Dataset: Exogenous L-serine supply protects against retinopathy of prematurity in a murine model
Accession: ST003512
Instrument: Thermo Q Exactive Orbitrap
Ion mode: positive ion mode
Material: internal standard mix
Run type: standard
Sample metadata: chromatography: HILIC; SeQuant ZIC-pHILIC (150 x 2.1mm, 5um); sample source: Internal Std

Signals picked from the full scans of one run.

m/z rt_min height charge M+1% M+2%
255.0859 7.27 1.8e4 - - -
111.0598 7.27 1.4e4 - - -
212.8963 7.27 1.3e4 - - -
84.7508 7.27 1.3e4 - - -
157.0859 7.27 1.2e4 - - -
69.9006 7.27 9.2e3 - - -
265.0452 7.27 8.9e3 - - -
88.4670 7.27 8.9e3 - - -
128.0748 7.27 7.8e3 - - -
115.5498 7.27 7.8e3 - - -
177.1172 7.27 7.6e3 - - -
172.1691 7.27 7.5e3 - - -
174.1125 7.27 7.5e3 - - -
187.1071 7.27 6.3e3 - - -
127.0979 7.29 3.8e4 - - -
100.0937 7.29 2.1e4 - - -
127.0889 7.29 2.0e4 - - -
123.0817 7.29 1.8e4 - - -
389.1656 7.29 1.0e4 - - -
179.1061 7.29 8.3e3 - - -
212.1637 7.29 7.9e3 - - -
136.0754 7.29 7.9e3 - - -
125.0960 7.29 7.5e3 - - -
214.0686 7.29 6.8e3 - - -
181.1217 7.29 6.4e3 - - -
110.0734 7.31 3.1e4 - - -
120.0808 7.31 2.6e4 - - -
122.1054 7.31 1.7e4 - - -
343.1740 7.31 1.3e4 - - -
283.0442 7.31 1.0e4 - - -
416.1609 7.31 9.2e3 - - -
103.0868 7.31 7.6e3 - - -
187.1719 7.31 7.2e3 - - -
122.0080 7.31 7.1e3 - - -
93.0451 7.31 6.4e3 - - -
83.0608 7.33 5.1e4 - - -
198.0947 7.33 5.1e4 - - -
174.1064 7.33 4.2e4 - - -
145.0132 7.33 4.1e4 - - -
236.0504 7.33 2.3e4 - - -
219.0733 7.33 1.7e4 - - -
127.1042 7.33 1.6e4 - - -
78.3655 7.33 1.5e4 - - -
417.1639 7.33 1.3e4 - - -
267.1079 7.33 1.1e4 - - -
429.1469 7.33 1.0e4 - - -
118.0319 7.33 9.4e3 - - -
721.6433 7.33 9.4e3 - - -
462.2012 7.33 9.2e3 - - -
253.0865 7.33 8.7e3 - - -
179.0631 7.33 8.5e3 - - -
157.2760 7.33 7.6e3 - - -
199.1157 7.35 3.1e4 - - -
150.0789 7.35 3.0e4 - - -
113.0968 7.35 1.5e4 - - -
331.0011 7.35 1.5e4 - - -
88.4681 7.35 1.0e4 - - -
69.9008 7.35 9.0e3 - - -
134.0107 7.35 8.7e3 - - -
140.0703 7.35 8.7e3 - - -
187.1434 7.35 7.4e3 - - -
629.1117 7.35 7.0e3 - - -
357.1458 7.38 1.4e4 - - -
139.0754 7.38 1.1e4 - - -
221.9302 7.38 1.1e4 - - -
69.9001 7.38 9.1e3 - - -
282.0510 7.38 8.8e3 - - -
263.0814 7.40 1.1e4 - - -
78.3662 7.40 1.1e4 - - -
345.0965 7.40 9.4e3 - - -
353.8735 7.40 7.4e3 - - -
350.0771 7.40 7.1e3 - - -
69.0453 7.40 6.9e3 - - -
157.2772 7.40 6.4e3 - - -
135.1166 7.42 7.2e3 - - -
341.0139 7.42 7.0e3 - - -
189.0401 7.42 6.9e3 - - -
125.0901 7.44 1.4e4 - - -
323.0005 7.44 1.2e4 - - -
235.1684 7.44 8.6e3 - - -
222.0241 7.44 7.3e3 - - -
123.1167 7.44 6.1e3 - - -
172.0415 7.46 9.6e3 - - -
74.1085 7.46 8.9e3 - - -
447.3459 7.46 8.2e3 - - -
200.1274 7.46 6.5e3 - - -
575.1068 7.46 6.4e3 - - -
119.0703 7.49 3.4e4 - - -
101.0600 7.49 2.7e4 - - -
106.0623 7.49 2.4e4 - - -
71.0497 7.49 2.0e4 - - -
279.0862 7.49 1.2e4 - - -
221.0832 7.49 9.8e3 - - -
92.0468 7.49 7.0e3 - - -
261.0755 7.49 6.5e3 - - -
159.0623 7.51 4.8e4 - - -
83.0496 7.51 2.5e4 - - -
84.7498 7.51 8.9e3 - - -
161.0956 7.53 8.5e3 - - -
172.1327 7.53 7.3e3 - - -
121.1012 7.53 6.7e3 - - -
153.1343 7.57 1.3e4 - - -
159.0467 7.57 8.4e3 - - -
175.0524 7.57 7.5e3 - - -
105.9536 7.60 5.9e4 - - -
107.0857 7.60 8.0e3 - - -
144.9494 7.62 3.5e4 - - -
135.0601 7.62 9.4e3 - - -
227.0113 7.64 1.3e4 - - -
244.0920 7.64 7.3e3 - - -
144.1015 7.64 6.4e3 - - -
89.0553 7.69 5.8e4 - - -
122.1057 7.69 1.4e4 - - -
274.9307 7.69 6.2e3 - - -
127.0726 7.71 5.2e4 - - -
206.0241 7.71 2.1e4 - - -
231.0463 7.71 1.3e4 - - -
307.0428 7.71 1.2e4 - - -
532.4382 7.71 7.3e3 - - -
122.0080 7.71 6.1e3 - - -
137.0456 7.73 4.2e4 - - -
87.0557 7.75 5.9e4 - - -
113.0710 7.75 5.5e4 - - -
85.0765 7.75 5.3e4 - - -
128.0817 7.75 5.2e4 - - -
137.0818 7.75 4.7e4 - - -
89.0714 7.75 4.7e4 - - -
100.0508 7.75 4.6e4 - - -
154.0970 7.75 3.5e4 - - -
95.0607 7.75 3.3e4 - - -
115.0866 7.75 3.2e4 - - -
156.0764 7.75 3.1e4 - - -
89.0350 7.75 3.1e4 - - -
138.0659 7.75 2.9e4 - - -
131.0813 7.75 2.7e4 - - -
103.0869 7.75 2.7e4 - - -
99.0668 7.75 2.7e4 - - -
123.0665 7.75 2.7e4 - - -
170.0918 7.75 2.7e4 - - -
145.0967 7.75 2.4e4 - - -
129.0657 7.75 2.2e4 - - -
99.0920 7.75 1.8e4 - - -
213.1260 7.75 1.7e4 - - -
153.0765 7.75 1.7e4 - - -
87.0921 7.75 1.7e4 - - -
72.0450 7.75 1.6e4 - - -
193.1077 7.75 1.5e4 - - -
168.1126 7.75 1.4e4 - - -
143.0813 7.75 1.4e4 - - -
138.1023 7.75 1.3e4 - - -
74.0856 7.75 1.3e4 - - -
147.0760 7.75 1.2e4 - - -
113.0459 7.75 1.1e4 - - -
76.0762 7.75 1.1e4 - - -
139.0865 7.75 1.1e4 - - -
195.0870 7.75 1.0e4 - - -
141.1020 7.75 7.9e3 - - -
126.0773 7.75 7.6e3 - - -
127.1228 7.75 7.4e3 - - -
258.9748 7.75 7.1e3 - - -
156.9613 7.78 6.1e3 - - -
155.1538 7.80 4.8e4 1 10 -
105.0742 7.80 1.8e4 - - -
191.1100 7.80 1.5e4 - - -
160.0963 7.80 1.1e4 - - -
391.2828 7.80 6.9e3 - - -
179.9773 7.80 6.6e3 - - -
116.0019 7.80 6.1e3 - - -
170.0872 7.82 1.3e4 - - -
273.0391 7.82 8.2e3 - - -
237.1953 7.82 7.1e3 - - -
185.1167 7.82 6.6e3 - - -
474.8923 7.85 8.5e3 - - -
257.9542 7.85 7.9e3 - - -
213.0726 7.85 7.2e3 - - -
229.1427 7.85 7.1e3 - - -
279.2309 7.85 6.6e3 - - -
83.0860 7.85 6.1e3 - - -
263.1092 7.87 1.9e4 - - -
146.9478 7.87 1.8e4 - - -
122.0568 7.87 1.2e4 - - -
247.1657 7.87 9.4e3 - - -
172.1690 7.87 8.0e3 - - -
199.9846 7.87 7.4e3 - - -
128.1432 7.87 6.4e3 - - -
433.3300 7.87 6.1e3 - - -
122.1054 7.89 1.2e4 - - -
241.1273 7.89 8.1e3 - - -
127.0752 7.89 6.2e3 - - -
163.0384 7.92 1.0e4 - - -
78.3659 7.94 7.3e3 - - -
138.1217 7.96 7.9e3 - - -
306.1797 7.99 8.8e3 - - -
137.1121 7.99 8.7e3 - - -
293.0622 7.99 7.2e3 - - -
93.0702 7.99 6.3e3 - - -
447.3457 8.01 6.8e3 - - -
379.1664 8.01 6.5e3 - - -
225.1953 8.01 6.1e3 - - -
105.9535 8.03 5.3e4 - - -
217.0957 8.03 4.1e4 - - -
238.9137 8.03 7.9e3 - - -
223.0747 8.03 7.0e3 - - -
210.1957 8.03 6.7e3 - - -
199.0561 8.08 1.1e4 - - -
161.1004 8.08 8.2e3 - - -
112.0951 8.08 6.8e3 - - -
139.0894 8.10 4.7e4 - - -
92.0948 8.10 2.4e4 - - -
139.1491 8.12 4.5e4 - - -
92.1270 8.12 2.3e4 - - -
144.0652 8.17 7.4e3 - - -
122.0974 8.19 1.4e4 - - -
207.0979 8.19 1.2e4 - - -
203.1384 8.19 6.9e3 - - -
252.1253 8.19 6.1e3 - - -
122.1056 8.21 1.2e4 - - -
124.1119 8.21 7.2e3 - - -
337.1458 8.21 6.6e3 - - -
204.0136 8.21 6.5e3 - - -
96.0115 8.21 6.1e3 - - -
224.0440 8.24 7.2e3 - - -
145.0137 8.26 3.7e4 - - -
251.0312 8.26 9.5e3 - - -
116.0019 8.26 8.6e3 - - -
126.1276 8.26 6.4e3 - - -
177.1268 8.26 6.3e3 - - -
144.9273 8.28 1.9e4 - - -
322.8465 8.28 1.7e4 - - -
396.9148 8.28 1.5e4 - - -
203.0518 8.28 9.7e3 - - -
208.1172 8.28 7.5e3 - - -
125.0960 8.28 6.9e3 - - -
379.2368 8.28 6.5e3 - - -
90.0554 8.28 6.3e3 - - -
258.9747 8.28 6.3e3 - - -
141.1020 8.28 6.1e3 - - -
83.0608 8.30 3.8e4 - - -
324.8446 8.30 2.2e4 - - -
391.9595 8.30 9.2e3 - - -
532.4381 8.30 8.1e3 - - -
106.0527 8.30 8.0e3 - - -
96.9576 8.30 6.4e3 - - -
73.0847 8.30 6.3e3 - - -
234.9109 8.30 6.2e3 - - -
128.9534 8.33 4.4e4 - - -
144.9503 8.33 3.9e4 - - -
146.9476 8.33 1.8e4 - - -
278.9022 8.33 1.2e4 - - -
286.0408 8.33 1.0e4 - - -
220.9900 8.33 9.4e3 - - -
150.0659 8.35 1.8e4 - - -
242.9720 8.35 1.3e4 - - -
218.9356 8.35 1.2e4 - - -
474.8923 8.35 8.1e3 - - -
387.1356 8.35 6.6e3 - - -
123.0803 8.35 6.4e3 - - -
216.0346 8.35 6.3e3 - - -
136.0634 8.37 4.6e4 - - -
205.0964 8.37 3.2e4 - - -
156.1491 8.37 7.6e3 - - -
78.9562 8.37 7.4e3 - - -
433.3298 8.37 6.9e3 - - -
146.0597 8.37 6.7e3 - - -
188.1274 8.39 4.7e4 - - -
188.0700 8.39 4.5e4 - - -
121.0811 8.39 2.3e4 - - -
162.0756 8.39 7.6e3 - - -
78.3661 8.39 6.4e3 - - -
89.0553 8.42 5.0e4 - - -
140.1241 8.42 1.0e4 - - -
122.0080 8.42 6.8e3 - - -
167.0860 8.44 8.9e3 - - -
139.0889 8.46 5.6e4 - - -
92.0942 8.46 4.9e4 - - -
139.1479 8.46 4.4e4 - - -
92.1263 8.46 3.9e4 - - -
214.9829 8.46 2.1e4 - - -
194.9966 8.46 1.7e4 - - -
210.9290 8.46 8.8e3 - - -
217.0956 8.48 3.4e4 - - -
178.9855 8.48 3.4e4 - - -
186.9518 8.48 3.3e4 - - -
156.9901 8.48 2.1e4 - - -
188.9473 8.48 1.3e4 - - -
306.1795 8.48 1.0e4 - - -
216.9785 8.48 9.3e3 - - -
199.0561 8.48 6.7e3 - - -
223.0746 8.48 6.5e3 - - -
207.0167 8.51 5.2e4 - - -
183.0823 8.51 4.5e4 - - -
83.0600 8.51 3.2e4 - - -
141.9830 8.51 2.7e4 - - -
208.9336 8.51 2.6e4 - - -
165.9904 8.51 2.1e4 - - -
180.9810 8.51 1.4e4 - - -
200.9674 8.51 1.4e4 - - -
222.9493 8.51 1.3e4 - - -
137.1121 8.51 1.3e4 - - -
115.9641 8.51 9.4e3 - - -
169.0012 8.51 7.9e3 - - -
158.9856 8.51 6.8e3 - - -
73.0765 8.53 5.5e4 - - -
193.0011 8.53 4.4e4 - - -
138.1217 8.53 2.9e4 - - -
209.0121 8.53 2.0e4 - - -
164.9700 8.53 1.8e4 - - -
249.0595 8.53 1.3e4 - - -
230.9156 8.53 1.0e4 - - -
161.1005 8.53 9.9e3 - - -
145.0968 8.53 9.4e3 - - -
303.0812 8.53 8.6e3 - - -
69.9002 8.53 7.5e3 - - -
202.9256 8.53 7.0e3 - - -
175.0523 8.53 6.7e3 - - -
152.1065 8.53 6.5e3 - - -
82.0522 8.55 2.7e4 - - -
259.1180 8.55 1.3e4 - - -
210.8981 8.55 1.2e4 - - -
227.1131 8.55 1.1e4 - - -
224.9075 8.55 8.6e3 - - -
179.9773 8.55 7.4e3 - - -
353.8727 8.55 6.5e3 - - -
153.0705 8.57 5.3e4 - - -
139.0896 8.57 4.9e4 - - -
145.0131 8.57 3.9e4 - - -
91.1136 8.57 2.0e4 - - -
106.0622 8.57 1.9e4 - - -
155.0535 8.57 1.1e4 - - -
112.1122 8.57 9.3e3 - - -
575.0945 8.57 6.6e3 - - -
92.0948 8.60 4.4e4 - - -
157.0778 8.60 2.6e4 - - -
139.0477 8.60 1.9e4 - - -
287.9943 8.60 1.2e4 - - -
84.7468 8.60 1.1e4 - - -
140.0524 8.60 1.0e4 - - -
221.9286 8.60 9.9e3 - - -
88.4681 8.60 9.6e3 - - -
147.0549 8.60 9.4e3 - - -
109.0432 8.60 9.1e3 - - -
72.0450 8.60 9.0e3 - - -
107.0857 8.60 8.3e3 - - -
69.9003 8.60 8.3e3 - - -
78.3660 8.60 8.0e3 - - -
115.5497 8.60 7.3e3 - - -
663.4524 8.60 6.9e3 - - -
133.1050 8.60 6.7e3 - - -
629.1114 8.60 6.4e3 - - -
111.0666 8.60 6.3e3 - - -
144.9507 8.62 3.7e4 - - -
138.0193 8.62 3.5e4 - - -
89.0422 8.62 2.1e4 - - -
178.0535 8.62 2.0e4 - - -
216.0091 8.62 1.8e4 - - -
154.0561 8.62 1.6e4 - - -
235.0447 8.62 1.3e4 - - -
356.2899 8.62 1.2e4 - - -
108.0107 8.62 1.2e4 - - -
100.6564 8.62 9.1e3 - - -
84.7463 8.62 8.3e3 - - -
88.4677 8.62 8.0e3 - - -
108.0664 8.62 7.8e3 - - -
211.1045 8.62 7.8e3 - - -
78.3659 8.62 7.2e3 - - -
155.0810 8.62 7.0e3 - - -
905.9202 8.62 6.7e3 - - -
135.1013 8.62 6.2e3 - - -
76.0762 8.62 6.1e3 - - -
106.0528 8.64 7.8e3 - - -
154.0649 8.64 7.1e3 - - -
108.0601 8.66 3.5e4 - - -
100.0396 8.66 2.0e4 - - -
174.0381 8.66 1.0e4 - - -
234.0486 8.69 5.1e4 - - -
89.0245 8.69 1.8e4 - - -
120.0379 8.69 1.1e4 - - -
323.1328 8.69 8.9e3 - - -
93.0557 8.69 8.4e3 - - -
69.9007 8.69 8.0e3 - - -
100.6565 8.69 7.8e3 - - -
177.1269 8.69 7.1e3 - - -
157.2763 8.69 6.6e3 - - -
111.0592 8.71 4.3e4 - - -
158.0758 8.71 4.1e4 - - -
109.0505 8.71 1.9e4 - - -
157.0642 8.71 1.6e4 - - -
109.0426 8.71 1.2e4 - - -
371.0645 8.71 7.4e3 - - -
147.0760 8.71 7.3e3 - - -
184.0599 8.71 6.4e3 - - -
160.0964 8.71 6.2e3 - - -
259.0196 8.73 4.5e4 - - -
121.0396 8.73 2.3e4 - - -
261.0178 8.73 1.9e4 - - -
132.0947 8.73 1.8e4 - - -
177.0874 8.73 1.3e4 - - -
219.9912 8.73 8.7e3 - - -
217.9932 8.75 1.8e4 - - -
150.0580 8.75 1.1e4 - - -
